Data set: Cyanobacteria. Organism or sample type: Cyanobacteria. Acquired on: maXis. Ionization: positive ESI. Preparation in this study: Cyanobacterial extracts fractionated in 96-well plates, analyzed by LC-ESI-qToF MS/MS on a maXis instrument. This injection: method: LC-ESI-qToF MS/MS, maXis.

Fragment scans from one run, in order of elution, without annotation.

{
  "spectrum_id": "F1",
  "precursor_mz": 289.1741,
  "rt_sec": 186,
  "mz": [116.0589, 129.0701, 145.1013, 155.0722, 156.0922, 167.1079, 171.0836, 173.0965, 190.1329, 207.0671, 212.1511, 229.1181, 230.1213, 231.1382, 239.0805, 251.7328, 287.1299, 287.1648],
  "intensity": [95, 147, 142, 244, 97, 140, 144, 104, 99, 161, 106, 1000, 140, 199, 120, 241, 118, 166]
}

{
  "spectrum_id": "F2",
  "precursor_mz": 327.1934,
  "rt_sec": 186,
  "mz": [134.9622, 145.0989, 153.8927, 163.0724, 165.0544, 172.1228, 189.1247, 197.1417, 203.1469, 219.1089, 222.1625, 226.1144, 227.1099, 247.1426, 250.1013, 251.1179, 261.1029, 325.1546],
  "intensity": [416, 488, 432, 472, 432, 464, 1000, 432, 432, 432, 416, 456, 632, 440, 432, 792, 696, 760]
}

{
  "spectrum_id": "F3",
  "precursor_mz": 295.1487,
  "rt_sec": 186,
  "mz": [139.0370, 160.1308, 161.0900, 175.0421, 185.1308, 191.0753, 192.1028, 195.1031, 201.0251, 219.1030, 221.0722, 235.0962, 242.1030, 259.1386, 263.0649, 265.0797, 277.1720, 285.0214],
  "intensity": [296, 420, 301, 301, 756, 290, 290, 313, 296, 443, 318, 1000, 335, 307, 296, 313, 290, 381]
}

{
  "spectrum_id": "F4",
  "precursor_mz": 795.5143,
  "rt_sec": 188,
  "mz": [149.0925, 215.1428, 243.1361, 248.1405, 275.1232, 289.1397, 290.1407, 327.1609, 389.1918, 401.1898, 415.1705, 415.2108, 417.2220, 429.2203, 433.2157, 477.2591, 779.3785, 793.4078],
  "intensity": [568, 400, 577, 382, 409, 454, 432, 391, 373, 386, 505, 468, 477, 409, 382, 391, 423, 1000]
}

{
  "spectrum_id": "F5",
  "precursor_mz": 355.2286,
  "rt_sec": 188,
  "mz": [142.0783, 163.0712, 171.1017, 182.1077, 183.1168, 200.0752, 203.1098, 255.1016, 279.1207, 289.1392, 291.1450, 296.1238, 297.1734, 307.1421, 309.1333, 321.1480, 325.1906, 338.2018],
  "intensity": [561, 1000, 572, 633, 918, 582, 674, 592, 561, 745, 561, 643, 653, 551, 561, 582, 551, 561]
}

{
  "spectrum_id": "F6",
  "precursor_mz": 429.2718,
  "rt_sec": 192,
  "mz": [109.1005, 127.0889, 142.0723, 145.1009, 149.0960, 199.1114, 213.1201, 289.1414, 331.1860, 343.1581, 349.1643, 350.1725, 355.1883, 371.1787, 371.2249, 373.1676, 374.1986, 384.6532],
  "intensity": [867, 427, 370, 485, 491, 491, 503, 399, 364, 410, 728, 347, 1000, 468, 485, 503, 370, 381]
}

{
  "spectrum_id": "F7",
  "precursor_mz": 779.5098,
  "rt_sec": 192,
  "mz": [149.0959, 161.0620, 203.1041, 235.0636, 335.1491, 355.1828, 387.2184, 403.1685, 403.2065, 415.2066, 417.2195, 427.1731, 449.1766, 455.2513, 519.2418, 723.3937, 776.4171, 777.3880],
  "intensity": [291, 319, 353, 291, 328, 535, 440, 602, 324, 469, 863, 291, 311, 361, 344, 307, 286, 1000]
}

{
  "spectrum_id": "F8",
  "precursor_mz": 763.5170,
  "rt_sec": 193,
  "mz": [245.1157, 248.1428, 251.0902, 277.1372, 289.1395, 345.1690, 355.1847, 359.1884, 361.1723, 385.1520, 387.1815, 387.2115, 389.1985, 397.2015, 401.1945, 429.2184, 439.1671, 761.3881],
  "intensity": [397, 402, 458, 464, 402, 408, 480, 425, 497, 631, 419, 626, 408, 469, 542, 492, 397, 1000]
}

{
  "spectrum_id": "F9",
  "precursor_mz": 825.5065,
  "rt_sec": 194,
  "mz": [149.0961, 187.1643, 193.1190, 201.1236, 217.0823, 303.1719, 345.1653, 359.2043, 419.2074, 423.2200, 453.2189, 469.2196, 487.2713, 493.2509, 747.4074, 763.4146, 807.3873, 823.3706],
  "intensity": [634, 634, 740, 865, 808, 769, 740, 663, 759, 798, 1000, 644, 682, 740, 731, 692, 702, 692]
}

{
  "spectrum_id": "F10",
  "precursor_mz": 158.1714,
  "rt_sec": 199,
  "mz": [97.9918, 101.0015, 102.0896, 106.9995, 115.9667, 116.0031, 116.9718, 136.9991, 137.9948, 138.9972, 141.0744, 143.0801, 144.0851, 146.0058, 155.0477, 156.0903],
  "intensity": [1000, 174, 233, 364, 161, 449, 199, 381, 136, 199, 191, 364, 153, 220, 220, 225]
}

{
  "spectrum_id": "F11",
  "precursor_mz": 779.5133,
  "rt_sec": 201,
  "mz": [149.0954, 189.1299, 273.1630, 289.1400, 303.1480, 329.1685, 334.1411, 355.1822, 391.1798, 397.1836, 415.2083, 417.2279, 418.2245, 476.2471, 625.3373, 719.4112, 720.4166, 777.4269],
  "intensity": [797, 659, 756, 740, 569, 781, 577, 651, 732, 667, 586, 1000, 707, 642, 756, 911, 601, 862]
}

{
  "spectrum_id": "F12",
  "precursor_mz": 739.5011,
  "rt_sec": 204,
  "mz": [109.1013, 119.0840, 149.0961, 151.0728, 155.1070, 173.0988, 203.1097, 215.1452, 269.8997, 305.2112, 381.2038, 382.2050, 383.2154, 417.1412, 457.2140, 555.3278, 737.3791, 737.4366],
  "intensity": [65, 64, 126, 62, 105, 69, 62, 70, 52, 55, 1000, 367, 70, 57, 52, 67, 64, 54]
}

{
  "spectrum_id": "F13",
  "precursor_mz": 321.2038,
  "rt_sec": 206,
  "mz": [133.0989, 159.0578, 162.9724, 163.9761, 166.9713, 175.1120, 180.9822, 203.1052, 214.1089, 222.1384, 240.9859, 242.9847, 244.2595, 259.1309, 259.1710, 265.1085, 304.1566, 319.1512],
  "intensity": [289, 221, 769, 344, 374, 241, 432, 367, 330, 241, 1000, 388, 190, 279, 282, 204, 190, 201]
}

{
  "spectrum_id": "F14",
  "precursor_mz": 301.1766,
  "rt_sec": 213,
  "mz": [100.8591, 131.0891, 137.0576, 157.0988, 175.1096, 181.1012, 187.9457, 205.1305, 219.0636, 223.1369, 241.1133, 243.0968, 249.1478, 250.1521, 275.9909, 282.1913, 299.1370, 299.2007],
  "intensity": [88, 85, 147, 87, 95, 85, 98, 95, 166, 85, 99, 88, 1000, 208, 88, 88, 145, 270]
}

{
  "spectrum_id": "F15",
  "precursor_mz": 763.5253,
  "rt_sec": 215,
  "mz": [192.1091, 203.1452, 248.1359, 273.1470, 343.1802, 369.1729, 384.1914, 385.1942, 405.1883, 415.1883, 415.2208, 417.1912, 432.2481, 630.3105, 701.3993, 704.4119, 760.4067, 761.4220],
  "intensity": [153, 148, 193, 341, 155, 163, 155, 158, 218, 203, 175, 180, 218, 170, 218, 168, 190, 1000]
}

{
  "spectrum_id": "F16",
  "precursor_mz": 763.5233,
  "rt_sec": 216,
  "mz": [191.1077, 231.1345, 273.1472, 274.1635, 276.1534, 305.1704, 355.1859, 379.1864, 383.1870, 387.1739, 401.2265, 431.2479, 587.3564, 609.3404, 704.4149, 707.3696, 760.4529, 761.4208],
  "intensity": [203, 241, 291, 194, 256, 203, 179, 191, 291, 215, 285, 244, 182, 309, 197, 224, 194, 1000]
}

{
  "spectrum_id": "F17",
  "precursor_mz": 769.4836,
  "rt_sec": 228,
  "mz": [168.0793, 175.1124, 179.1068, 271.1296, 314.1560, 355.1878, 356.1925, 381.1783, 437.1926, 438.1971, 439.2013],
  "intensity": [40, 57, 49, 40, 48, 254, 70, 41, 1000, 285, 117]
}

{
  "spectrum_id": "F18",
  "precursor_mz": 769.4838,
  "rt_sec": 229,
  "mz": [355.1869, 437.1938, 438.1969, 439.1990],
  "intensity": [154, 1000, 294, 43]
}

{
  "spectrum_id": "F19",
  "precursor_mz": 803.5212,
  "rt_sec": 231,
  "mz": [335.1410, 387.2182, 389.2346, 437.1934, 438.1967, 439.1994],
  "intensity": [40, 64, 44, 1000, 257, 117]
}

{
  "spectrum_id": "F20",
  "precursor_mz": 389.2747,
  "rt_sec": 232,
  "mz": [91.0888, 109.0988, 117.0708, 136.9711, 149.0974, 161.0692, 169.0975, 182.1098, 219.0968, 223.2070, 251.1305, 257.1902, 278.0648, 304.1664, 308.9734, 352.6808, 387.1385, 387.1718],
  "intensity": [474, 1000, 398, 616, 571, 504, 414, 511, 616, 428, 504, 451, 414, 406, 526, 466, 519, 632]
}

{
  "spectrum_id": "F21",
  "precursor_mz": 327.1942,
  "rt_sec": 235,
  "mz": [141.9546, 146.0694, 151.0907, 159.0877, 171.1160, 189.0199, 193.1269, 193.1933, 196.1170, 239.1849, 249.1070, 250.0691, 261.1504, 267.1350, 281.1932, 286.2897, 294.1402, 325.1640],
  "intensity": [740, 712, 602, 630, 630, 657, 630, 657, 616, 671, 863, 699, 890, 1000, 740, 657, 863, 643]
}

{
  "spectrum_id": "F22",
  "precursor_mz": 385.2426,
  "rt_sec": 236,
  "mz": [109.0995, 136.9724, 152.9415, 156.0407, 188.0293, 204.1090, 278.1182, 281.1301, 305.1374, 308.9713, 309.2062, 325.1749, 325.2331, 326.1346, 327.1599, 357.1690, 383.1851, 383.2388],
  "intensity": [217, 273, 209, 288, 403, 205, 221, 253, 403, 502, 352, 1000, 249, 217, 285, 233, 285, 585]
}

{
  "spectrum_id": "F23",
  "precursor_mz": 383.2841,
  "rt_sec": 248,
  "mz": [119.0882, 149.0945, 152.0585, 210.1205, 211.0909, 224.1149, 225.1261, 281.1334, 282.1373, 283.1412, 304.1146, 305.1358, 323.1583, 325.1648, 340.2464, 343.1710, 364.1797, 365.2310],
  "intensity": [70, 79, 65, 69, 59, 59, 60, 1000, 247, 85, 62, 151, 60, 62, 59, 72, 60, 92]
}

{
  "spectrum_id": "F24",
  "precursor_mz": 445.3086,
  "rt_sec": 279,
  "mz": [107.0819, 145.9103, 249.1502, 251.0953, 251.1300, 294.0779, 294.1086, 342.3483, 361.2867, 365.1819, 367.2262, 370.1617, 385.2315, 387.1454, 403.0466, 406.0727, 417.7410, 443.2657],
  "intensity": [603, 740, 753, 658, 671, 658, 644, 726, 767, 767, 699, 685, 932, 630, 617, 630, 644, 1000]
}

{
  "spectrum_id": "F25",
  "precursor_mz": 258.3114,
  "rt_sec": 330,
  "mz": [119.0829, 123.1212, 129.0538, 133.1576, 151.1094, 157.0973, 157.1472, 162.9730, 178.9854, 179.1078, 185.1235, 188.9939, 189.0568, 189.1608, 193.1919, 222.9559, 233.1523, 237.0948],
  "intensity": [281, 363, 304, 348, 318, 296, 304, 355, 281, 341, 311, 318, 341, 1000, 304, 363, 281, 274]
}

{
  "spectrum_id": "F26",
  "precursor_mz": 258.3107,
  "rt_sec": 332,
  "mz": [77.0117, 132.9808, 133.1002, 137.0948, 139.1107, 150.0907, 151.0015, 152.9568, 171.1131, 179.9656, 189.0704, 209.1363, 215.0281, 218.9976, 227.9489, 232.9274, 256.2598],
  "intensity": [565, 667, 580, 826, 551, 536, 739, 522, 754, 449, 725, 725, 667, 696, 884, 710, 1000]
}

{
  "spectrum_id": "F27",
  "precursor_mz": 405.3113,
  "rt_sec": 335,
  "mz": [111.0427, 145.0672, 157.0986, 163.1129, 213.1270, 227.2196, 235.1349, 240.1353, 249.1556, 273.1538, 312.8471, 321.1274, 341.0008, 341.6957, 344.2350, 345.8985, 348.8622, 401.1617],
  "intensity": [742, 742, 677, 693, 790, 1000, 758, 774, 726, 661, 709, 838, 677, 726, 677, 838, 709, 661]
}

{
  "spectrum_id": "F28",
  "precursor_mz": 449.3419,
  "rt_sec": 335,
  "mz": [149.0637, 154.9447, 161.0935, 165.0580, 255.1376, 257.9809, 270.8727, 352.1147, 353.1424, 355.2022, 371.1796, 372.1963, 372.9146, 401.1728, 407.2093, 408.1834, 420.1841, 447.1621],
  "intensity": [718, 781, 578, 578, 547, 672, 656, 703, 593, 812, 640, 625, 625, 1000, 437, 828, 562, 625]
}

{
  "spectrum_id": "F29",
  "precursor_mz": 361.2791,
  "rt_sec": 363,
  "mz": [124.0416, 155.1033, 169.0991, 203.1081, 226.9506, 292.9177, 292.9419, 293.1017, 293.2107, 300.1312, 301.2010, 315.1782, 318.2381, 320.1581, 328.1697, 358.3045, 359.1755, 359.2298],
  "intensity": [727, 753, 662, 558, 1000, 753, 662, 572, 572, 649, 610, 662, 584, 636, 584, 597, 649, 623]
}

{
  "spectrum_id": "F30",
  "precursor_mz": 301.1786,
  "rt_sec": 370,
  "mz": [156.9799, 161.0958, 164.9197, 188.1929, 211.1411, 214.0341, 223.0775, 242.1034, 245.0835, 258.2775, 259.2863, 261.1096, 261.9109, 269.0150, 279.8743, 284.2896, 299.2015, 299.3004],
  "intensity": [488, 488, 588, 737, 500, 550, 512, 663, 1000, 687, 987, 625, 538, 625, 550, 500, 500, 512]
}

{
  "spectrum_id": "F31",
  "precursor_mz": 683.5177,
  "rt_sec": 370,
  "mz": [99.9870, 195.0550, 229.0347, 236.2374, 244.1483, 279.0193, 301.1377, 399.9064, 401.1849, 419.1881, 503.2271, 524.0908, 558.7841, 559.7348, 581.2870, 589.5048, 641.4268, 680.1067],
  "intensity": [654, 556, 543, 556, 580, 741, 1000, 605, 518, 531, 556, 580, 679, 518, 556, 506, 556, 679]
}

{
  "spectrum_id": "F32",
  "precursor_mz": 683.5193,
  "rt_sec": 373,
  "mz": [138.0964, 179.1089, 186.0800, 187.1544, 211.1443, 294.1826, 295.1322, 319.2364, 362.1634, 450.1905, 480.3160, 527.1849, 572.8296, 597.3418, 634.7416, 635.7699, 646.2095, 646.3107],
  "intensity": [434, 515, 414, 525, 475, 556, 495, 566, 546, 515, 434, 424, 1000, 455, 424, 424, 515, 414]
}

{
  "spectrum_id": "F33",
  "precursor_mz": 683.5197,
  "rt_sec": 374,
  "mz": [101.0005, 187.0972, 226.9530, 243.1265, 302.1477, 362.9248, 385.1891, 520.2304, 521.2158, 548.2780, 557.2708, 608.3381, 609.5266, 632.1468, 640.2886, 678.1830, 680.0241, 680.4913],
  "intensity": [728, 955, 697, 651, 773, 757, 788, 667, 712, 697, 651, 803, 757, 682, 651, 682, 728, 1000]
}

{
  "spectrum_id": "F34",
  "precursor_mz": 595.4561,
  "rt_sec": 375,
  "mz": [185.0828, 215.0924, 244.1236, 252.0948, 259.1198, 264.1219, 286.3167, 287.1389, 322.1121, 370.8994, 388.1194, 403.2046, 409.2532, 426.8959, 437.1582, 445.7339, 467.2639, 570.7972],
  "intensity": [951, 672, 656, 869, 672, 754, 672, 1000, 656, 787, 689, 754, 705, 721, 771, 738, 672, 902]
}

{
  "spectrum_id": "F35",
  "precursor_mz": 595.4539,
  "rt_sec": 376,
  "mz": [155.0686, 199.1019, 205.1610, 207.0094, 214.1189, 243.1205, 263.2497, 285.0792, 315.1836, 329.0499, 385.1849, 389.1712, 447.0968, 493.7286, 509.2674, 510.2659, 511.2689, 586.0995],
  "intensity": [333, 383, 383, 367, 483, 342, 325, 325, 350, 367, 392, 375, 342, 392, 1000, 417, 342, 350]
}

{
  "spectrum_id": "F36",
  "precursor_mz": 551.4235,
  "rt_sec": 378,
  "mz": [137.0344, 151.0359, 186.0834, 199.0951, 244.1145, 255.1694, 259.1169, 271.1971, 287.1427, 315.1641, 318.1317, 326.1611, 357.1704, 416.6909, 419.7107, 457.2104, 465.2489, 549.2017],
  "intensity": [719, 877, 842, 719, 842, 877, 982, 719, 877, 754, 754, 877, 824, 754, 930, 754, 859, 1000]
}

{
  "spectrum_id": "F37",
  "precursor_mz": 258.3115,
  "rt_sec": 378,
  "mz": [107.0940, 122.0483, 146.0084, 160.9875, 167.0300, 170.9467, 197.0225, 212.1607, 214.1218, 222.0062, 234.9366, 239.0941, 240.8915, 256.2592, 256.3055],
  "intensity": [600, 814, 743, 514, 528, 686, 514, 571, 743, 686, 643, 657, 714, 586, 1000]
}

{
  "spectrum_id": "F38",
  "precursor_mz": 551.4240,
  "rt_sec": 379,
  "mz": [109.0988, 149.0539, 154.8777, 171.0949, 176.1161, 197.1313, 198.1861, 257.1407, 271.0788, 288.1516, 291.1931, 320.1578, 331.1830, 342.8662, 465.2434, 528.8493, 549.2384, 549.3364],
  "intensity": [600, 1000, 614, 571, 614, 571, 600, 685, 628, 728, 657, 743, 571, 857, 1000, 600, 585, 828]
}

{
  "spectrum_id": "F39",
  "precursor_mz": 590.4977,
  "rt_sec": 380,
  "mz": [118.0731, 133.0879, 149.1001, 158.9611, 177.1079, 182.9152, 228.1232, 247.1960, 315.1249, 323.1201, 413.1678, 447.2563, 454.7367, 489.4218, 506.7964, 512.8130, 573.4027, 574.4052],
  "intensity": [613, 763, 525, 1000, 563, 487, 525, 500, 538, 500, 550, 538, 713, 513, 625, 575, 887, 513]
}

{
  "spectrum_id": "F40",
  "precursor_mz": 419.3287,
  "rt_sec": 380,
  "mz": [187.1599, 193.0924, 211.0981, 214.1276, 215.0663, 217.1874, 225.0379, 261.1679, 274.8568, 286.8897, 295.1003, 299.8821, 315.1075, 365.1388, 386.2362, 402.1906, 417.1949, 417.2679],
  "intensity": [621, 667, 712, 1000, 636, 682, 727, 667, 712, 848, 682, 757, 667, 636, 818, 652, 682, 727]
}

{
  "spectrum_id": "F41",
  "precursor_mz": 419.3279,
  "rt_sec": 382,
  "mz": [133.0681, 134.0893, 142.0010, 155.0790, 180.0466, 197.1313, 243.8470, 296.9092, 305.6900, 308.2842, 309.1374, 319.1438, 332.9418, 333.1634, 353.2880, 384.2010, 387.3162, 417.2676],
  "intensity": [824, 737, 860, 895, 912, 860, 965, 772, 965, 754, 772, 824, 737, 719, 772, 772, 1000, 842]
}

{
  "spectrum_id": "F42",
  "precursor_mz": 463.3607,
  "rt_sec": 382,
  "mz": [156.0754, 170.9752, 174.9692, 188.0668, 215.0866, 219.0929, 233.1310, 243.1700, 244.1205, 261.9563, 263.0623, 278.9963, 284.0148, 299.1526, 331.1809, 376.6823, 404.6767, 443.7364],
  "intensity": [778, 730, 857, 730, 793, 651, 730, 698, 698, 683, 714, 778, 825, 666, 1000, 683, 810, 746]
}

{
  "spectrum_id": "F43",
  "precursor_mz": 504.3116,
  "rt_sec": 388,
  "mz": [123.0839, 215.0870, 251.0442, 257.9268, 260.1432, 265.1973, 274.1285, 282.1034, 293.1394, 316.0836, 359.2083, 411.9478, 419.2626, 443.1671, 445.9533, 460.8563, 483.8034, 499.7523],
  "intensity": [649, 632, 807, 772, 649, 667, 702, 632, 1000, 1000, 719, 860, 754, 632, 649, 772, 719, 667]
}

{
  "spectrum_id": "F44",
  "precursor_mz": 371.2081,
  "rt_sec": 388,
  "mz": [107.9649, 110.9946, 131.0990, 165.0914, 166.0953, 168.0038, 227.0338, 227.1283, 230.0846, 240.9566, 243.2263, 249.1087, 290.9356, 291.6829, 319.0697, 326.9058, 329.2885, 346.2209],
  "intensity": [305, 298, 312, 284, 369, 277, 277, 1000, 312, 284, 376, 255, 397, 319, 284, 319, 284, 603]
}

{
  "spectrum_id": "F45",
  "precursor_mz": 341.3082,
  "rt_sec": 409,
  "mz": [145.1054, 149.8957, 155.8674, 171.1000, 187.1515, 207.1002, 213.1790, 215.1419, 264.2254, 267.1025, 294.1413, 299.0113, 300.1618, 302.9611, 339.1140, 339.1617, 339.2459, 339.3412],
  "intensity": [385, 394, 486, 440, 385, 1000, 413, 422, 413, 422, 477, 440, 404, 385, 514, 394, 615, 449]
}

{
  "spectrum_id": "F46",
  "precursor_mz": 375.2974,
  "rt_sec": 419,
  "mz": [93.8824, 159.0464, 169.1197, 173.0685, 174.0307, 260.8945, 266.2188, 280.0944, 297.1150, 320.0974, 332.1434, 332.2268, 357.3807, 373.2680],
  "intensity": [920, 980, 900, 800, 720, 880, 700, 1000, 800, 980, 800, 800, 920, 840]
}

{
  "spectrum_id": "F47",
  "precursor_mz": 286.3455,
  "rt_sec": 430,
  "mz": [115.9249, 134.1033, 144.0886, 146.1311, 174.0308, 189.8376, 198.9631, 200.0960, 201.1333, 214.8942, 218.9949, 220.9292, 262.0338, 268.2974, 271.0856, 282.0664, 284.2953, 284.3318],
  "intensity": [173, 186, 162, 179, 179, 197, 190, 152, 159, 148, 159, 242, 217, 273, 152, 148, 293, 1000]
}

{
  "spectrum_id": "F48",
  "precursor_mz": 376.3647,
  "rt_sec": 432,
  "mz": [167.0685, 190.8891, 261.1195, 265.1321, 322.6732, 325.1266, 329.9528, 374.2179, 374.2502],
  "intensity": [376, 376, 325, 350, 436, 342, 299, 325, 1000]
}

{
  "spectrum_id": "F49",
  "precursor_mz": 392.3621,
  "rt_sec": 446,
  "mz": [150.0867, 164.1065, 177.1080, 178.1237, 179.1229, 192.1338, 220.1683, 221.1746, 222.1821, 236.1612, 237.1681, 238.1763, 250.1777, 263.1914, 290.2073, 291.2045, 374.3041, 375.3035],
  "intensity": [111, 230, 105, 162, 129, 144, 160, 1000, 419, 768, 146, 172, 599, 111, 220, 201, 762, 242]
}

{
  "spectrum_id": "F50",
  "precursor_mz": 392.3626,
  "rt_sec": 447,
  "mz": [122.0636, 136.0721, 178.1194, 192.1358, 220.1689, 221.1745, 222.1819, 236.1633, 237.1823, 238.1738, 250.1783, 264.1978, 276.1984, 290.2107, 291.2062, 374.3044, 375.3017, 376.3108],
  "intensity": [78, 76, 124, 94, 362, 1000, 210, 187, 90, 151, 531, 100, 230, 103, 82, 421, 92, 79]
}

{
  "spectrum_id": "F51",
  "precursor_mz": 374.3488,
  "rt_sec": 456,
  "mz": [131.0009, 135.0520, 153.1293, 214.9233, 219.9264, 220.9369, 227.1775, 241.1231, 247.9194, 260.8881, 275.1241, 301.7018, 325.7693, 326.9845, 347.9408, 371.1488, 372.1644, 372.3267],
  "intensity": [741, 621, 759, 982, 673, 793, 1000, 655, 621, 896, 741, 707, 690, 845, 655, 793, 707, 673]
}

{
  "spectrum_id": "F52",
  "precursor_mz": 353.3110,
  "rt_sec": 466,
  "mz": [100.0767, 113.0989, 159.1117, 186.0073, 195.0497, 197.0196, 203.1392, 216.9205, 229.1344, 232.1385, 277.2175, 288.9292, 293.9061, 314.2883, 326.9053, 351.1836, 351.2338, 351.2823],
  "intensity": [750, 1000, 719, 719, 703, 735, 750, 688, 829, 766, 735, 703, 813, 750, 766, 766, 797, 688]
}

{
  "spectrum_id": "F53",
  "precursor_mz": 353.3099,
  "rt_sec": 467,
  "mz": [111.0804, 158.9686, 220.9339, 223.2086, 230.9635, 231.1406, 263.2399, 288.9296, 295.1596, 313.2484, 316.1999, 323.1382, 324.2409, 327.2581, 330.1300, 332.1689, 339.9100, 351.1741],
  "intensity": [677, 726, 693, 839, 854, 871, 709, 677, 871, 1000, 758, 758, 693, 1000, 709, 693, 774, 726]
}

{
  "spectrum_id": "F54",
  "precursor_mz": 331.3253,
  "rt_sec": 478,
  "mz": [95.0861, 97.9044, 113.1261, 123.1150, 124.1167, 127.1480, 137.1334, 151.1504, 153.0919, 221.2264, 239.2349, 240.2426, 257.2574, 258.2454, 275.2489, 313.2730, 314.2753, 315.2798],
  "intensity": [97, 121, 103, 152, 74, 91, 179, 79, 84, 74, 817, 105, 157, 72, 69, 1000, 333, 119]
}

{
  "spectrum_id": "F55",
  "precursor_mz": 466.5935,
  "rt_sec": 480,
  "mz": [135.0518, 214.2456, 217.7681, 235.9193, 262.9134, 301.0760, 301.9088, 320.8878, 353.2643, 354.2675, 355.2615, 384.2785, 398.2563, 400.0495, 423.4116, 432.7210, 436.8207, 448.9661],
  "intensity": [779, 512, 500, 675, 465, 582, 465, 512, 1000, 849, 442, 488, 442, 756, 442, 628, 617, 570]
}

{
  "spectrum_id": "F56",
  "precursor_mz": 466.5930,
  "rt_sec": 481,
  "mz": [135.0010, 135.0519, 158.9584, 214.9201, 312.2521, 321.1840, 328.9267, 338.8611, 353.2665, 353.6993, 354.2909, 356.0724, 381.3195, 396.8242, 425.6630, 431.7903, 463.7736, 464.3092],
  "intensity": [315, 308, 280, 273, 350, 419, 315, 280, 1000, 342, 342, 363, 259, 399, 363, 399, 259, 259]
}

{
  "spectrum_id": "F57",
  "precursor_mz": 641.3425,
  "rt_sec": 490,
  "mz": [135.0008, 158.9651, 226.9472, 288.9386, 399.2057, 433.9219, 439.8661, 478.2279, 554.2606, 555.5375, 569.5558, 581.2380, 582.2593, 595.2454, 619.9710, 623.2480, 627.3213, 639.3931],
  "intensity": [439, 495, 794, 1000, 430, 420, 523, 701, 673, 430, 477, 551, 580, 561, 486, 430, 580, 486]
}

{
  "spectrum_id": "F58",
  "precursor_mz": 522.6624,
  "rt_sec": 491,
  "mz": [165.1674, 194.1191, 271.1634, 316.9639, 337.1117, 351.8858, 385.7346, 387.0411, 414.7216, 423.8658, 433.1305, 436.2007, 443.9449, 466.2874, 471.3245, 489.2181, 509.3970, 520.5844],
  "intensity": [789, 750, 1000, 769, 769, 981, 769, 866, 846, 846, 808, 789, 769, 789, 923, 885, 827, 769]
}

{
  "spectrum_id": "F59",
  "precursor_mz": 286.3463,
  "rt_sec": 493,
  "mz": [95.0873, 124.9094, 137.1364, 141.1624, 149.1313, 173.9987, 185.0715, 220.9370, 225.1865, 227.8102, 244.1105, 253.2267, 265.2513, 268.3080, 284.2974],
  "intensity": [557, 361, 464, 515, 536, 515, 402, 443, 557, 784, 515, 629, 505, 412, 1000]
}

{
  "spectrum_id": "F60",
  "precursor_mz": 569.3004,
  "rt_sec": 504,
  "mz": [135.0564, 155.0707, 220.9335, 226.9529, 232.9028, 267.9355, 271.2685, 288.9320, 296.9911, 357.1319, 406.8247, 431.1162, 434.9261, 467.5306, 501.1754, 501.3848, 546.4847, 567.3879],
  "intensity": [704, 543, 506, 1000, 568, 580, 592, 555, 605, 605, 580, 506, 518, 506, 506, 716, 543, 617]
}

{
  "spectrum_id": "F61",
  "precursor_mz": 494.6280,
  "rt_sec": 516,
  "mz": [184.8875, 220.9333, 226.9494, 242.2826, 253.0620, 270.3087, 288.9253, 312.0511, 313.0960, 356.9074, 359.1803, 362.9316, 407.1655, 415.2364, 424.9004, 457.8430, 492.2952, 492.5419],
  "intensity": [381, 288, 497, 590, 273, 281, 1000, 345, 273, 317, 324, 209, 317, 309, 245, 281, 266, 201]
}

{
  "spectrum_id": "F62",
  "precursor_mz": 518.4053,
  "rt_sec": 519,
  "mz": [166.0922, 176.9885, 184.8877, 225.1181, 235.1385, 243.9461, 270.3090, 293.2134, 303.8899, 321.2836, 334.9196, 435.2291, 436.3411, 437.3491, 451.6603, 453.1672, 515.4229, 516.4072],
  "intensity": [1000, 785, 785, 625, 803, 785, 661, 679, 803, 750, 750, 875, 732, 661, 857, 679, 696, 625]
}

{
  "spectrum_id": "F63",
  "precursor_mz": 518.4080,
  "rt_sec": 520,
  "mz": [216.9230, 272.8046, 344.0016, 379.9292, 400.9375, 409.1077, 450.7049, 495.0814, 505.4300, 507.3378, 515.3209, 515.3843, 516.3797],
  "intensity": [628, 577, 525, 590, 525, 564, 500, 654, 449, 449, 449, 833, 1000]
}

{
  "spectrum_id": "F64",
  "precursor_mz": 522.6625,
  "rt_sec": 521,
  "mz": [221.7921, 252.8817, 259.1129, 270.3122, 271.3184, 326.2680, 340.8602, 384.8285, 406.8365, 408.3110, 412.8232, 440.3380, 455.7591, 519.2676, 519.8483, 520.5742, 520.7900, 521.1496],
  "intensity": [647, 603, 809, 1000, 632, 603, 662, 721, 706, 573, 588, 647, 838, 735, 573, 1000, 573, 662]
}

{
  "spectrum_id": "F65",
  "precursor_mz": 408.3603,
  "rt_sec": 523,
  "mz": [108.0458, 122.0563, 136.0710, 150.0884, 178.1176, 206.1499, 220.1632, 221.1739, 222.1796, 236.1583, 248.1631, 249.1662, 250.1788, 251.1796, 266.1711, 362.3041, 406.2188, 406.2863],
  "intensity": [58, 54, 117, 53, 81, 154, 134, 332, 165, 147, 74, 75, 1000, 117, 249, 130, 77, 142]
}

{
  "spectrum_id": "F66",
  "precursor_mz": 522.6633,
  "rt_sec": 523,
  "mz": [140.0722, 184.8842, 207.0346, 269.0311, 270.3136, 288.9319, 322.8656, 392.2818, 449.0122, 453.8197, 487.3187, 519.3494, 520.1161, 520.5909],
  "intensity": [602, 506, 446, 711, 856, 434, 446, 470, 482, 542, 446, 615, 518, 1000]
}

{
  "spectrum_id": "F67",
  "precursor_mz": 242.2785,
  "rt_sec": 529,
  "mz": [97.0985, 109.1005, 112.0005, 139.9848, 162.9851, 208.1697, 213.8733, 228.1284, 229.0280],
  "intensity": [724, 673, 983, 1000, 673, 966, 655, 811, 776]
}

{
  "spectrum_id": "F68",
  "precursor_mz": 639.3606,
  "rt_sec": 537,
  "mz": [226.9487, 233.1883, 371.1633, 432.8492, 441.2991, 465.2302, 479.2456, 480.2625, 503.2445, 504.2305, 521.2514, 522.2697, 537.2499, 565.2446, 566.2496, 574.1724, 637.3033, 637.3921],
  "intensity": [212, 128, 149, 144, 126, 128, 191, 149, 165, 123, 167, 128, 217, 1000, 780, 152, 144, 126]
}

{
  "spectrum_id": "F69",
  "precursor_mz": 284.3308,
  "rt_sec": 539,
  "mz": [102.0892, 103.0950, 113.0943, 124.0745, 130.1251, 163.0082, 215.8982, 216.0649, 222.9048, 225.2194, 236.1055, 253.1475, 257.1720, 264.9078, 266.0882, 269.3215, 270.8685, 282.2876],
  "intensity": [1000, 592, 618, 605, 684, 632, 736, 658, 658, 763, 671, 723, 723, 842, 618, 684, 710, 592]
}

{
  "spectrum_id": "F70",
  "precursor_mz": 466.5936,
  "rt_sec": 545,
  "mz": [214.2565, 226.9699, 242.2815, 262.9163, 271.3075, 312.1038, 332.9554, 333.2097, 353.2833, 372.9786, 386.3522, 416.9616, 439.0273, 440.8891, 445.2288, 463.7682, 464.3687, 464.5258],
  "intensity": [409, 522, 792, 418, 339, 365, 365, 418, 365, 383, 339, 391, 418, 331, 383, 1000, 496, 522]
}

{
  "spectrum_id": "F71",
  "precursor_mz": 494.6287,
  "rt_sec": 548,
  "mz": [139.0051, 202.9292, 222.2105, 242.2820, 270.3060, 288.9188, 356.9018, 357.7982, 362.9215, 378.1165, 381.2989, 382.3042, 384.9462, 423.3448, 424.3470, 487.4643, 491.4003, 492.5517],
  "intensity": [671, 474, 474, 421, 461, 1000, 579, 592, 606, 526, 421, 540, 474, 974, 803, 684, 553, 342]
}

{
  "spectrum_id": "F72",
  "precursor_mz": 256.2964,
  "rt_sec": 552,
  "mz": [77.0011, 112.9928, 121.0956, 133.1114, 145.0285, 153.1313, 156.1779, 163.1463, 168.9305, 179.1741, 183.9120, 196.9186, 212.1282, 217.8560, 224.1992, 238.2541],
  "intensity": [1000, 816, 796, 816, 898, 776, 898, 898, 714, 898, 837, 776, 919, 898, 776, 755]
}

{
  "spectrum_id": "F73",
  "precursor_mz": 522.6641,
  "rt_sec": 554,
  "mz": [158.9582, 184.8821, 205.0919, 268.2905, 270.3105, 271.3207, 320.8703, 389.8652, 452.2607, 485.7953, 489.0025, 494.9616, 518.0574, 519.5759, 519.8164, 520.0796, 520.2902, 520.5766],
  "intensity": [360, 261, 249, 335, 1000, 286, 242, 242, 286, 323, 242, 342, 249, 323, 348, 242, 279, 335]
}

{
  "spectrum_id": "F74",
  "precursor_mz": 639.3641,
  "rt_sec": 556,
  "mz": [421.2379, 422.2437, 451.2128, 465.2263, 466.2351, 492.2159, 503.2426, 507.2732, 508.2749, 535.2705, 536.2722, 551.2640, 552.2698, 553.2771, 561.2524, 562.2508, 579.2641, 621.2675],
  "intensity": [222, 357, 408, 420, 258, 261, 464, 488, 297, 857, 254, 246, 1000, 343, 205, 270, 360, 275]
}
